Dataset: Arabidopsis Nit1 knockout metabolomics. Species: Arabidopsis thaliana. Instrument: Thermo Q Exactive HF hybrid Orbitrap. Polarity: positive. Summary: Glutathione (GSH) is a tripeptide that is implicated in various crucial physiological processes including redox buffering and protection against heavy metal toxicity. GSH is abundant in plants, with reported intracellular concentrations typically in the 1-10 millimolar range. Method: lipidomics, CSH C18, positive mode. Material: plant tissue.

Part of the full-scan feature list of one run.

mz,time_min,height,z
399.1535,0.45,9.3e5,-
349.1262,0.45,7.0e5,-
241.0840,0.45,6.0e5,-
423.1413,0.45,5.7e5,-
323.0898,0.45,5.3e5,-
267.1107,0.45,4.6e5,-
401.1569,0.45,4.6e5,-
573.2684,0.45,4.5e5,-
351.1550,0.45,4.4e5,-
483.1075,0.45,4.3e5,-
593.1856,0.45,4.3e5,-
808.3033,0.45,4.4e6,1
559.2881,0.45,3.8e6,1
404.2281,0.45,3.0e6,1
192.0656,0.45,3.0e6,-
239.0915,0.45,2.7e6,1
191.1431,0.45,2.5e6,-
551.1164,0.45,2.2e6,1
302.1236,0.45,2.0e6,-
209.1538,0.45,2.0e6,-
535.1813,0.45,1.9e6,-
404.1916,0.45,1.9e6,1
221.0922,0.45,1.8e6,-
298.1863,0.45,1.8e6,-
301.1050,0.45,1.7e6,-
387.2014,0.45,1.7e6,-
610.2136,0.45,1.6e6,1
371.2066,0.45,1.6e6,-
561.3051,0.45,1.6e6,-
174.0948,0.45,1.5e6,-
133.1012,0.45,1.5e6,-
257.1020,0.45,1.4e6,-
409.1835,0.45,1.3e6,-
225.1486,0.45,1.3e6,-
530.1865,0.45,1.2e6,-
538.1329,0.45,1.2e6,1
245.1384,0.45,1.1e6,-
406.2074,0.45,1.1e6,-
298.0971,0.45,1.1e6,-
387.1418,0.45,1.0e6,-
137.0962,0.45,1.0e6,-
398.1672,0.45,9.8e5,-
378.0951,0.45,9.4e5,-
437.1211,0.45,9.4e5,-
439.1368,0.45,9.0e5,-
363.1417,0.45,8.9e5,-
427.1375,0.45,8.6e5,-
371.1467,0.45,8.6e5,-
218.1211,0.45,8.2e5,-
427.1734,0.45,7.9e5,-
302.1599,0.45,7.9e5,-
379.0966,0.45,7.6e5,-
503.3215,0.45,7.4e5,-
189.1274,0.45,7.4e5,-
281.1597,0.45,7.3e5,-
182.0814,0.45,7.2e5,-
149.0962,0.45,6.9e5,-
147.0442,0.45,6.7e5,-
285.0971,0.45,6.7e5,-
380.1918,0.45,6.6e5,-
326.2178,0.45,6.5e5,-
323.1243,0.45,6.3e5,-
338.1238,0.45,6.1e5,-
210.0621,0.45,6.1e5,-
416.2639,0.45,5.8e5,-
210.0893,0.45,5.5e5,-
369.1913,0.45,5.3e5,-
226.0843,0.45,5.1e5,-
239.0681,0.45,5.1e5,-
357.1316,0.45,5.0e5,-
406.2437,0.45,4.9e5,-
135.1016,0.45,4.8e5,-
180.0689,0.45,4.8e5,-
345.1314,0.45,4.6e5,-
439.2232,0.45,4.5e5,-
347.1470,0.45,4.3e5,-
321.1451,0.45,4.2e5,-
464.2130,0.46,4.9e6,1
172.1332,0.46,2.4e6,-
133.0761,0.46,2.2e6,-
335.1604,0.46,2.0e6,-
183.1016,0.46,1.2e6,-
191.1103,0.46,1.0e6,-
432.2593,0.46,9.7e5,-
170.1177,0.46,7.6e5,-
180.1019,0.46,6.7e5,-
280.1757,0.46,6.5e5,-
186.1491,0.46,6.3e5,-
193.1436,0.46,6.3e5,-
365.1712,0.46,5.6e5,-
221.1210,0.46,5.3e5,-
152.1282,0.46,5.2e5,-
195.0623,0.46,5.1e5,-
151.0755,0.46,5.1e5,-
201.1123,0.46,4.9e5,-
169.0861,0.46,4.9e5,-
165.0911,0.46,4.7e5,-
153.0911,0.46,4.6e5,-
157.0836,0.46,4.5e5,-
303.1418,0.46,4.3e5,-
